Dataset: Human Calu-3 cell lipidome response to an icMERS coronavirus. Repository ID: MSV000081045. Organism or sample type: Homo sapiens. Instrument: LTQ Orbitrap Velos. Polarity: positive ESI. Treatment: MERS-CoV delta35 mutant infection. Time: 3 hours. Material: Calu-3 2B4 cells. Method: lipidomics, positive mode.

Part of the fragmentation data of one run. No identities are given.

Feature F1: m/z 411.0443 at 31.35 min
216.9256 (999)
329.2255 (488)
351.2311 (41)
392.4039 (73)
393.2766 (139)

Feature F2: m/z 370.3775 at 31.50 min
116.9675 (114)
159.0145 (28)
195.0356 (999)
268.9495 (62)
280.2346 (30)
297.2409 (27)
298.2450 (144)
310.9962 (62)
316.2556 (84)
324.3239 (36)
329.0060 (69)
340.3561 (153)
352.2920 (34)
353.0426 (50)

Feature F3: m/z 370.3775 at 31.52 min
195.0204 (302)
269.0655 (50)
295.0964 (142)
297.2609 (199)
298.2669 (847)
310.3586 (115)
311.1155 (125)
312.9597 (65)
316.3044 (98)
329.0612 (939)
334.3530 (40)
352.4132 (999)
353.2604 (309)
355.1756 (57)

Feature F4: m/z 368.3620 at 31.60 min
106.1274 (29)
281.3294 (45)
294.2939 (53)
297.2651 (467)
307.3218 (37)
308.3495 (41)
309.2717 (49)
310.2328 (36)
315.3053 (61)
327.1841 (34)
333.3130 (58)
340.4231 (227)
350.3530 (999)
351.3088 (424)

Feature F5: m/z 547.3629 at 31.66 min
164.9531 (148)
262.9505 (98)
443.3752 (124)
447.2684 (92)
459.3828 (92)
485.2989 (135)
487.5279 (278)
488.8090 (165)
489.4660 (221)
504.5558 (93)
511.1982 (203)
528.5767 (166)
529.5018 (999)
530.4080 (523)

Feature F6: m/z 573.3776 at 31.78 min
289.1017 (142)
317.2950 (125)
497.4507 (207)
511.4842 (141)
513.4346 (313)
514.3177 (169)
515.3904 (441)
529.4800 (139)
537.4070 (131)
538.5080 (142)
554.7101 (384)
555.5133 (999)
556.5684 (500)
564.3008 (151)

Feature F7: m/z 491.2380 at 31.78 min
124.9997 (57)
169.0255 (203)
184.0726 (74)
184.9852 (87)
208.9831 (44)
210.1845 (162)
222.9757 (49)
223.9777 (262)
224.9783 (999)
227.2110 (46)
487.2069 (107)
488.2210 (90)
489.2228 (376)
491.2391 (619)

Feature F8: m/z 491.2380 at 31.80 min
168.9503 (392)
184.9697 (103)
206.9172 (177)
210.0790 (277)
227.1396 (113)
403.1693 (200)
431.3770 (211)
434.3359 (118)
435.3371 (528)
472.4861 (201)
473.4489 (999)
474.4931 (314)
488.2904 (110)
489.3138 (422)

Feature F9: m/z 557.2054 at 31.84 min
183.1519 (208)
339.9338 (186)
357.2856 (220)
427.4182 (22)
452.5287 (29)
497.2653 (55)
498.8141 (26)
499.4247 (66)
513.5417 (30)
522.3808 (24)
529.3815 (34)
538.3428 (149)
539.5768 (586)
540.2578 (999)

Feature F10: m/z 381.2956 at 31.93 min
195.0422 (46)
221.1772 (45)
273.3361 (56)
293.2693 (48)
307.2217 (54)
309.2336 (220)
319.3019 (104)
321.2600 (173)
335.3020 (64)
339.2541 (55)
345.3203 (96)
363.2604 (999)
364.2710 (163)
381.2968 (461)

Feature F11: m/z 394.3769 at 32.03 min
130.0816 (71)
321.1772 (72)
328.1677 (78)
334.2092 (119)
335.2308 (159)
336.3106 (220)
348.2525 (67)
352.2478 (149)
353.0449 (80)
358.3887 (84)
359.3532 (157)
376.2894 (999)
377.2796 (893)
378.2901 (148)

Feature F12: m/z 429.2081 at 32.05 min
205.0170 (22)
317.0519 (999)
318.0119 (71)
318.8604 (71)
340.9762 (144)
369.2457 (26)
370.9775 (44)
388.2495 (50)
411.1374 (133)

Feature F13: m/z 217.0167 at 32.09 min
111.0025 (72)
115.1159 (57)
119.0792 (59)
121.1225 (74)
129.1134 (59)
155.0783 (565)
157.1185 (999)
158.0580 (80)
161.2061 (79)
173.1032 (883)
175.0930 (203)
176.0476 (163)
189.2342 (109)
199.0176 (781)

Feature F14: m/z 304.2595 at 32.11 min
152.9948 (143)
164.9147 (75)
166.7974 (103)
217.1933 (100)
218.9952 (223)
244.1913 (146)
245.1204 (106)
247.1252 (76)
248.3117 (96)
260.1866 (124)
269.2194 (157)
286.2159 (586)
287.1734 (999)
288.1141 (100)

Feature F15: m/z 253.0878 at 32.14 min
58.9902 (352)
123.0245 (98)
138.1605 (88)
169.0063 (60)
192.9751 (465)
194.9994 (805)
196.1194 (113)
197.1816 (44)
207.1320 (57)
210.9905 (537)
217.2085 (133)
218.2086 (46)
235.1630 (999)
236.1481 (234)

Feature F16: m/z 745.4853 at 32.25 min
109.9305 (41)
117.0698 (139)
128.9533 (56)
163.1105 (87)
184.0729 (497)
193.1005 (266)
203.1433 (41)
219.1738 (999)
259.9406 (42)
475.4595 (43)
518.0814 (44)
633.5606 (46)
651.6935 (41)
745.4838 (136)

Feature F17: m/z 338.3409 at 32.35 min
156.1662 (50)
170.1936 (95)
184.1795 (91)
198.2385 (117)
212.2394 (58)
226.2386 (137)
247.3052 (121)
254.2801 (118)
268.2942 (110)
278.3279 (68)
296.2596 (60)
303.3273 (296)
320.3283 (404)
321.3459 (999)

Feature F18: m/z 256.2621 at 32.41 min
88.0364 (62)
102.0748 (93)
111.0902 (49)
116.1574 (66)
130.0333 (43)
137.1212 (79)
172.0607 (56)
196.1449 (81)
198.1074 (48)
203.2087 (148)
214.2132 (95)
221.1665 (527)
238.1782 (472)
239.1892 (999)

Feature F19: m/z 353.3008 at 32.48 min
95.0880 (83)
109.1378 (145)
122.9859 (115)
137.0245 (96)
165.1432 (80)
177.1137 (109)
193.1867 (187)
269.2150 (91)
279.2646 (155)
293.2921 (202)
295.2794 (97)
297.2726 (116)
311.1215 (77)
335.3298 (999)

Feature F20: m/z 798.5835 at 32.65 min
591.7138 (276)
599.6964 (263)
613.4654 (272)
639.6946 (163)
713.0338 (255)
714.0598 (460)
738.7414 (208)
739.5568 (239)
740.3388 (326)
762.5903 (183)
763.6482 (186)
780.5743 (999)
781.6475 (216)
789.8880 (152)

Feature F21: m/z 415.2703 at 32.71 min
171.0049 (89)
172.0082 (49)
189.0154 (155)
190.0188 (85)
301.1403 (477)
302.1437 (999)
303.1459 (115)
415.2713 (779)

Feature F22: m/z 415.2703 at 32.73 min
170.8901 (49)
301.1223 (451)
302.1532 (966)
303.1424 (232)
397.4126 (51)
415.2750 (999)

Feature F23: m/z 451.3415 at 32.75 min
122.9593 (58)
277.1756 (44)
367.1383 (58)
391.2374 (185)
392.2831 (77)
393.2792 (112)
395.2608 (68)
405.3880 (76)
407.2732 (45)
409.4801 (46)
423.0869 (51)
433.3538 (999)
434.3721 (163)
451.3462 (368)

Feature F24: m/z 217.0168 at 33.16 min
83.1021 (42)
114.0247 (66)
115.0173 (44)
128.9744 (37)
147.1629 (32)
154.9864 (475)
157.0251 (999)
157.9144 (95)
159.1323 (46)
173.0770 (470)
175.0751 (61)
175.9811 (102)
189.0977 (84)
199.0430 (689)

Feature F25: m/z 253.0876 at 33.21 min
59.0726 (197)
123.0702 (135)
138.0332 (106)
151.0910 (96)
175.0149 (77)
193.0277 (444)
195.0884 (509)
196.1860 (323)
197.0610 (81)
207.0292 (101)
210.9708 (874)
217.2202 (104)
235.2131 (999)
236.2449 (240)

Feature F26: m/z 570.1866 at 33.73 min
357.2529 (23)
371.1068 (92)
372.1306 (72)
373.0990 (254)
509.5410 (80)
512.6798 (23)
521.1229 (999)
551.5607 (26)
552.5894 (83)
553.5074 (88)
562.1661 (23)

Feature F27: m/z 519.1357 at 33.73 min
128.9530 (154)
149.0447 (130)
210.1850 (999)
227.2113 (516)
234.1152 (64)
261.1468 (69)
281.0505 (258)
299.0619 (101)
326.9661 (91)
386.4151 (52)
415.0345 (133)
475.3145 (228)
476.3167 (224)
502.4579 (114)

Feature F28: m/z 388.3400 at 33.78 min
245.1714 (35)
246.2393 (48)
266.8649 (31)
270.1474 (37)
296.3652 (32)
300.2315 (42)
303.0127 (102)
303.9706 (60)
328.1994 (62)
329.2122 (86)
331.2716 (49)
356.2744 (43)
370.2557 (322)
371.2902 (999)

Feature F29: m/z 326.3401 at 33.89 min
97.1007 (5)
164.9200 (7)
266.0046 (5)
266.9889 (17)
290.2914 (5)
307.2986 (8)
308.3016 (13)
326.3405 (999)

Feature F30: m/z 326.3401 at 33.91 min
135.0807 (61)
152.1406 (64)
164.1114 (64)
174.9597 (66)
241.2258 (64)
242.1577 (61)
251.1835 (537)
266.0418 (235)
267.2553 (140)
268.3113 (69)
284.3088 (81)
291.3594 (258)
308.2458 (999)
309.3430 (935)

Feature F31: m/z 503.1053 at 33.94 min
128.9530 (57)
147.0653 (458)
149.0445 (817)
167.0549 (56)
221.0840 (255)
281.0503 (999)
299.0606 (489)
326.9651 (374)
341.0166 (274)
344.9751 (288)
348.3613 (391)
349.3647 (97)
359.0267 (108)
415.0355 (454)

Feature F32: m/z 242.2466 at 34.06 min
88.0266 (118)
97.1336 (70)
128.0797 (127)
178.8239 (162)
182.0332 (389)
183.2211 (250)
184.1895 (96)
186.0657 (150)
200.1300 (304)
207.1381 (265)
211.0990 (172)
214.1180 (90)
224.1927 (859)
225.1510 (999)

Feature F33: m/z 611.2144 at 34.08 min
221.0624 (110)
355.1436 (777)
356.0796 (999)
356.9979 (121)
535.6296 (87)
550.7974 (115)
551.4595 (182)
553.2826 (223)
555.4924 (133)
567.6800 (114)
575.1829 (92)
592.7827 (167)
593.4728 (755)
594.4359 (379)

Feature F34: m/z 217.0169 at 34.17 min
110.9786 (57)
115.0505 (119)
119.0444 (39)
129.0638 (54)
143.0010 (50)
145.1063 (54)
155.1023 (362)
157.0156 (999)
157.8715 (76)
173.0628 (623)
175.0757 (110)
175.9103 (114)
189.9410 (36)
198.9786 (729)

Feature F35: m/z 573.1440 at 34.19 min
374.1994 (165)
457.4522 (123)
485.3656 (226)
487.9232 (288)
488.9140 (171)
511.4816 (131)
513.0607 (171)
515.4316 (510)
524.1570 (661)
528.8621 (140)
554.5868 (375)
555.4968 (999)
556.5432 (285)
563.8372 (162)

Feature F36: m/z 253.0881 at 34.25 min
59.0531 (219)
138.0879 (217)
151.0654 (76)
169.0364 (82)
175.0785 (75)
189.1347 (82)
193.0175 (380)
195.0199 (450)
196.1753 (280)
207.1556 (99)
210.9514 (783)
217.2443 (153)
235.1683 (999)
236.1574 (232)

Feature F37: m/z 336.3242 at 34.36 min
140.0353 (35)
179.1312 (35)
207.2064 (34)
210.1544 (44)
224.2834 (47)
240.1700 (73)
249.1268 (42)
266.2222 (58)
276.2067 (77)
278.1776 (39)
292.2177 (41)
300.2776 (34)
318.3284 (200)
319.3333 (999)

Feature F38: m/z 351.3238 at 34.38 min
95.0850 (611)
97.1007 (385)
109.1008 (827)
111.1165 (332)
123.1165 (921)
137.1323 (999)
151.1479 (490)
165.1272 (288)
165.1631 (305)
179.1792 (338)
183.1375 (675)
207.1740 (294)
333.3150 (594)
351.3218 (566)

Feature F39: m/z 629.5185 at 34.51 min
364.4080 (34)
431.3504 (226)
432.3790 (22)
461.4019 (70)
475.4337 (83)
476.5009 (36)
487.4435 (70)
517.4525 (999)
518.4149 (121)
543.4688 (162)
599.5988 (26)
611.5149 (23)

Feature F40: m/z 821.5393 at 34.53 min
384.1579 (298)
385.1517 (331)
602.3257 (395)
603.4028 (999)
720.5536 (102)
723.4640 (170)
734.7718 (136)
736.9601 (106)
761.7590 (113)
762.6332 (98)
786.6122 (128)
799.9048 (102)
803.6438 (208)
804.4525 (117)

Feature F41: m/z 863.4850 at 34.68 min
603.5632 (999)
604.5926 (142)
605.4709 (26)
621.6332 (128)
622.6437 (23)
776.7239 (36)
845.6115 (42)

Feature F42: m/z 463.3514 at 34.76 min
95.0858 (316)
97.0992 (408)
123.1163 (575)
128.9530 (999)
135.1170 (344)
162.8213 (291)
195.0125 (328)
197.7715 (269)
211.8908 (304)
332.9783 (347)
353.6631 (271)
361.2420 (334)
454.7150 (365)

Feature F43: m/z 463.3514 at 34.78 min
377.8498 (95)
379.2904 (59)
381.4271 (57)
387.3491 (58)
403.4865 (142)
404.7687 (103)
405.4906 (71)
417.3712 (108)
419.3576 (47)
421.4437 (44)
427.3714 (86)
445.4036 (999)
446.3526 (373)
454.7860 (75)

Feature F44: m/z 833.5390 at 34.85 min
219.0319 (28)
356.1395 (28)
590.5374 (46)
592.2260 (956)
592.8812 (25)
634.6396 (48)
648.2679 (999)
703.5737 (68)
704.4600 (282)
747.6145 (45)
749.2780 (36)
789.7880 (25)
815.6525 (52)
816.5262 (43)

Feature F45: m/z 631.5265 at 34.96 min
431.4095 (81)
432.4011 (231)
433.3964 (151)
462.4835 (52)
475.4949 (46)
476.4970 (114)
477.4758 (82)
488.5322 (55)
489.4694 (77)
517.4825 (163)
518.4865 (813)
519.4825 (999)
544.5535 (118)
545.5521 (185)

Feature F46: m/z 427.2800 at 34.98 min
129.0007 (125)
185.0645 (139)
211.2363 (138)
269.0733 (999)
287.1707 (259)
297.2623 (143)
315.2600 (295)
329.2674 (232)
367.1729 (139)
368.3159 (90)
369.3496 (89)
391.4288 (107)
409.3866 (730)
410.2939 (279)

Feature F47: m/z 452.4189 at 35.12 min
128.9534 (495)
138.0337 (150)
140.1609 (119)
174.1484 (999)
189.1223 (126)
190.9921 (116)
200.1348 (122)
217.9042 (121)
224.2179 (118)
350.8709 (194)
368.8784 (163)
382.4479 (122)
382.7322 (132)

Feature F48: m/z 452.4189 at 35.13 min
217.0235 (83)
258.8989 (145)
351.2047 (120)
366.9969 (212)
368.0199 (118)
371.3413 (101)
392.3931 (257)
394.6754 (203)
407.4578 (131)
410.2084 (109)
416.4071 (87)
417.3742 (111)
434.4190 (999)
435.4210 (913)

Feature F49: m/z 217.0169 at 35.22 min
82.9995 (33)
105.0959 (32)
111.0865 (47)
147.1084 (35)
154.9703 (602)
156.9092 (999)
159.0922 (62)
161.1482 (47)
173.0343 (976)
175.0346 (78)
176.1032 (68)
189.1227 (40)
199.0742 (796)
200.1163 (117)

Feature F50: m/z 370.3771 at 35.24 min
95.0852 (35)
97.1008 (26)
109.1007 (40)
116.9677 (240)
118.9834 (35)
123.1160 (21)
128.9533 (36)
159.0148 (24)
195.0357 (999)
268.9491 (80)
310.9964 (51)
329.0060 (29)
352.3564 (102)

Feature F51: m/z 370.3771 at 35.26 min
97.0540 (40)
111.0515 (34)
123.0955 (42)
124.0711 (53)
194.9781 (165)
294.9595 (85)
312.2670 (39)
323.4032 (52)
329.0455 (548)
335.4038 (63)
352.3742 (999)
353.3575 (179)
355.0893 (481)
362.1453 (42)

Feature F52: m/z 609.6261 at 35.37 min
128.9530 (139)
149.0446 (66)
164.1395 (66)
184.0720 (369)
221.0834 (246)
263.9072 (71)
281.0502 (136)
285.0099 (99)
291.6800 (70)
355.0688 (999)
400.9821 (195)
462.1916 (63)
479.2339 (102)
553.3012 (204)

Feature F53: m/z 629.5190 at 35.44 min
283.2628 (11)
363.2732 (18)
364.2808 (10)
431.3359 (214)
452.9740 (9)
461.3337 (27)
475.3979 (75)
487.3976 (29)
500.4059 (9)
517.3962 (407)
543.4607 (86)
557.4759 (13)
614.4977 (19)
629.5205 (999)

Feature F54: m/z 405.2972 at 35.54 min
85.0360 (398)
99.0326 (372)
113.0990 (358)
127.0619 (540)
141.0736 (513)
148.9415 (503)
247.0702 (999)
261.1005 (682)
275.1400 (645)
289.1879 (684)
293.2417 (113)
307.2052 (138)
387.2928 (617)
388.3795 (127)

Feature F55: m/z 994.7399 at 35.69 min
277.2398 (579)
278.2092 (455)
295.2247 (677)
296.2448 (434)
352.3305 (390)
517.4050 (299)
535.4288 (392)
536.4688 (340)
537.4061 (386)
628.5809 (704)
629.5956 (855)
646.6075 (902)
647.5322 (999)
664.5343 (301)

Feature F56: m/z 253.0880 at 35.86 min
59.0657 (182)
123.0532 (75)
137.0465 (49)
138.1456 (96)
151.0445 (58)
169.0007 (154)
175.0793 (74)
192.9997 (397)
195.1063 (441)
196.1736 (250)
210.9685 (692)
217.1732 (133)
235.1581 (999)
236.1778 (173)

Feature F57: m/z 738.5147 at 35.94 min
184.0729 (999)
185.0766 (259)
186.0773 (112)
738.5176 (90)

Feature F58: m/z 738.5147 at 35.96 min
183.9815 (999)
184.9925 (260)
186.0004 (149)
653.2296 (23)
679.5115 (20)
720.6102 (29)
721.5031 (23)

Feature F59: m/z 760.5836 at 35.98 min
184.0249 (960)
283.0454 (24)
504.4475 (51)
575.6297 (33)
580.4808 (24)
619.6130 (24)
675.2476 (44)
676.3620 (48)
699.9048 (28)
700.5482 (195)
701.5307 (999)
702.5538 (96)
742.6536 (85)
743.6208 (60)

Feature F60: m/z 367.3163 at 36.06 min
95.1107 (58)
109.0963 (61)
137.1289 (85)
149.1628 (50)
151.1263 (54)
191.2095 (68)
283.2972 (61)
293.3242 (66)
307.2693 (90)
309.2068 (188)
310.3494 (48)
340.2344 (56)
349.3129 (999)
350.3842 (72)

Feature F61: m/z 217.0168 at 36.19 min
89.1090 (38)
111.0415 (52)
135.1268 (53)
155.0224 (596)
156.0039 (44)
157.0241 (999)
158.0399 (196)
159.1387 (104)
172.9984 (820)
175.0321 (72)
176.0440 (288)
198.1849 (124)
199.0770 (662)
200.0664 (128)

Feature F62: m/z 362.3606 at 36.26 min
137.9865 (180)
217.2210 (144)
231.2662 (120)
271.3047 (123)
303.2468 (266)
304.2632 (141)
305.2225 (138)
307.2473 (231)
313.2915 (183)
320.2770 (133)
334.3957 (124)
344.3024 (563)
345.3050 (999)
346.0605 (213)

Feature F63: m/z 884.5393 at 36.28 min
227.2223 (155)
519.4482 (142)
764.6683 (177)
797.6910 (999)
798.6957 (195)
799.5370 (306)
800.5076 (148)
824.8681 (148)
826.6580 (194)
848.5797 (170)
854.0090 (268)
863.4622 (163)
866.6577 (386)
867.7613 (161)

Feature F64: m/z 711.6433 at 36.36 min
435.5034 (87)
519.5671 (99)
523.6669 (105)
591.6124 (117)
626.9849 (133)
651.6321 (94)
653.4515 (390)
654.3699 (77)
655.5161 (106)
667.9026 (144)
681.8602 (100)
693.6674 (441)
694.5529 (249)
711.6459 (999)

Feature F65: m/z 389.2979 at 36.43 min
123.1645 (83)
217.1377 (78)
256.1974 (74)
277.2354 (91)
305.2595 (85)
315.2542 (70)
329.2449 (139)
332.3758 (68)
333.3676 (168)
345.2734 (125)
354.4328 (181)
371.3031 (999)
372.2930 (307)
387.3875 (293)

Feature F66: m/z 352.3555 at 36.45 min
88.1085 (578)
114.1032 (105)
184.1724 (175)
198.2236 (133)
212.2244 (169)
240.2975 (152)
254.3004 (269)
265.1479 (173)
268.2675 (288)
282.2759 (300)
292.1558 (130)
296.3531 (234)
334.2563 (999)
335.3390 (652)

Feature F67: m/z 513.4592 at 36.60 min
168.9725 (34)
171.0396 (30)
387.1139 (29)
389.4620 (29)
402.2255 (192)
429.0533 (69)
439.3416 (44)
453.4352 (86)
455.1453 (236)
456.1696 (33)
458.2580 (999)
469.3370 (28)
495.3513 (574)
496.4094 (156)

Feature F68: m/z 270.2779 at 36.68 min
111.1037 (62)
131.0854 (61)
138.1450 (142)
186.1326 (71)
188.0308 (85)
206.9538 (112)
210.1165 (178)
211.1834 (60)
226.1020 (60)
227.9698 (160)
229.0466 (76)
235.2212 (273)
252.1649 (999)
253.1976 (934)

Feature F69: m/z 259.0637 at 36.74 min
156.9973 (238)
173.1122 (210)
175.2097 (403)
181.0700 (340)
185.0793 (387)
189.0536 (200)
199.1211 (278)
200.9666 (243)
203.0287 (391)
213.2664 (221)
215.1706 (188)
217.0856 (553)
241.2027 (999)
242.1558 (750)

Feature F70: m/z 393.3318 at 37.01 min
137.1324 (48)
165.1293 (57)
205.2228 (49)
281.1115 (63)
291.2971 (49)
295.3170 (62)
309.2362 (56)
333.1978 (175)
335.2558 (98)
337.2165 (68)
357.3603 (112)
375.3334 (999)
376.3606 (182)
384.6720 (90)

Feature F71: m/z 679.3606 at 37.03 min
184.0283 (221)
247.1223 (117)
594.1398 (237)
594.9895 (177)
618.0394 (205)
619.5348 (326)
621.3566 (374)
623.5331 (137)
634.7129 (199)
643.7852 (127)
650.8038 (129)
660.6541 (444)
661.5391 (999)
662.5176 (848)

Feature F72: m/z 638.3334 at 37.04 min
103.8676 (47)
283.9394 (56)
284.0762 (51)
383.9095 (58)
386.3567 (70)
394.0823 (84)
402.0001 (58)
525.1826 (118)
526.1803 (299)
538.8079 (59)
576.6162 (54)
581.2423 (147)
582.2446 (999)

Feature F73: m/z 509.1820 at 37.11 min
223.0105 (158)
279.1043 (102)
397.0770 (60)
453.1260 (999)
509.1792 (77)

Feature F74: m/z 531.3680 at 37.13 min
399.2421 (153)
449.2669 (113)
457.4020 (176)
470.7551 (103)
471.3605 (365)
472.7111 (96)
485.4174 (117)
487.7853 (278)
488.4443 (320)
489.3881 (140)
495.8551 (109)
512.5549 (156)
513.5837 (999)
514.5434 (280)

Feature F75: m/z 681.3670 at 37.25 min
184.0688 (146)
262.2355 (53)
321.2430 (46)
500.5936 (109)
501.7002 (59)
583.5865 (63)
595.8003 (72)
621.3453 (999)
622.4084 (602)
623.4903 (90)
625.5242 (62)
662.5844 (138)
663.5729 (298)
672.4735 (79)

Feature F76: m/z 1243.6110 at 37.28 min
509.2720 (21)
566.2752 (40)
621.3474 (705)
622.3269 (999)
623.3160 (574)

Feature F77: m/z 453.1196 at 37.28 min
141.0699 (30)
143.0856 (41)
159.0805 (75)
175.0154 (55)
205.0413 (56)
211.0519 (22)
223.0516 (999)
239.0467 (20)
241.0624 (209)
279.1142 (68)
297.1247 (51)
397.0597 (317)
453.1222 (258)

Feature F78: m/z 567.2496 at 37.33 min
271.1818 (39)
272.1844 (46)
273.1734 (39)
279.1031 (28)
280.0931 (33)
335.2189 (41)
336.1892 (79)
337.1807 (77)
378.1312 (30)
454.1682 (50)
455.1647 (49)
509.2899 (73)
510.2865 (532)
511.2443 (999)

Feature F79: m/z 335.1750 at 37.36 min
193.0074 (27)
204.9957 (50)
213.2133 (53)
215.1083 (68)
223.0102 (263)
231.1523 (24)
243.1334 (427)
271.1635 (281)
277.0977 (123)
279.0889 (999)
281.1065 (60)
283.0751 (53)
295.1410 (25)
317.2257 (33)

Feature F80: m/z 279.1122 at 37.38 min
159.0348 (36)
187.0840 (78)
193.0099 (48)
197.1439 (21)
205.0623 (164)
215.1594 (322)
221.0771 (26)
223.0269 (999)
225.0304 (33)
261.1890 (64)

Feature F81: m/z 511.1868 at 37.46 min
223.0514 (363)
224.0549 (308)
225.0571 (75)
241.0621 (38)
242.0656 (36)
279.1138 (101)
280.1172 (143)
281.1198 (44)
298.1281 (43)
398.0623 (64)
453.1211 (95)
454.1250 (541)
455.1272 (304)
511.1898 (999)

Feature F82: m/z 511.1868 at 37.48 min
223.0556 (129)
224.0426 (96)
225.0346 (22)
279.1449 (53)
280.1496 (79)
281.1489 (20)
398.1360 (47)
453.2887 (190)
454.2298 (999)
455.1603 (449)

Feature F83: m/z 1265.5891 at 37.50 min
643.4123 (595)
644.3771 (999)
645.3610 (581)

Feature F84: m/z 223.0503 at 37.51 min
141.0434 (110)
143.1197 (152)
157.0452 (76)
159.0760 (440)
165.0146 (34)
183.0714 (104)
187.1889 (40)
193.0783 (31)
195.0441 (41)
204.9959 (999)
207.0689 (191)
209.0109 (29)

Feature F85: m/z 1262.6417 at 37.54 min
509.2563 (26)
775.6401 (121)
931.0829 (22)
944.6315 (44)
950.7987 (381)
951.7964 (999)
952.6260 (362)
1005.4459 (45)
1037.8018 (24)
1085.6370 (26)
1149.2499 (47)
1200.4646 (55)
1220.0510 (31)
1231.1388 (23)

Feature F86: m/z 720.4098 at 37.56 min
184.0335 (61)
357.2816 (23)
364.2497 (42)
621.3345 (999)
622.5588 (20)
702.6713 (32)

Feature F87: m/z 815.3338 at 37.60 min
116.9673 (288)
143.1671 (51)
184.0727 (999)
185.0756 (113)
195.0356 (713)
259.2268 (50)
299.3390 (53)
311.2607 (58)
364.6742 (57)
431.2166 (149)
487.2081 (90)
505.2354 (107)
576.6409 (56)
748.3102 (54)

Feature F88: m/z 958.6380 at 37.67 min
159.0795 (27)
213.1637 (49)
215.1426 (70)
223.0508 (150)
239.0408 (26)
271.2050 (187)
279.1138 (237)
335.1756 (190)
338.3381 (41)
433.1527 (102)
453.1203 (301)
509.1834 (999)
565.2461 (169)
621.3088 (965)

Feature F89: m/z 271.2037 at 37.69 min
121.0288 (51)
159.0205 (448)
173.1458 (34)
187.1468 (21)
213.0693 (34)
215.0679 (999)
243.2322 (29)
253.2568 (33)

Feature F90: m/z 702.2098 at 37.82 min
206.9663 (61)
223.0195 (218)
281.0639 (123)
297.0717 (145)
315.0201 (63)
355.0749 (289)
371.0827 (607)
429.0894 (733)
445.1411 (999)
519.2812 (91)
644.5233 (79)
651.2109 (79)
667.0860 (754)
684.7988 (76)

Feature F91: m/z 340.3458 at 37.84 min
164.1586 (20)
228.2151 (22)
241.2565 (20)
242.2712 (21)
256.2646 (25)
270.3009 (24)
284.2965 (34)
303.3007 (35)
304.3699 (61)
305.3412 (507)
322.3985 (152)
323.3717 (999)
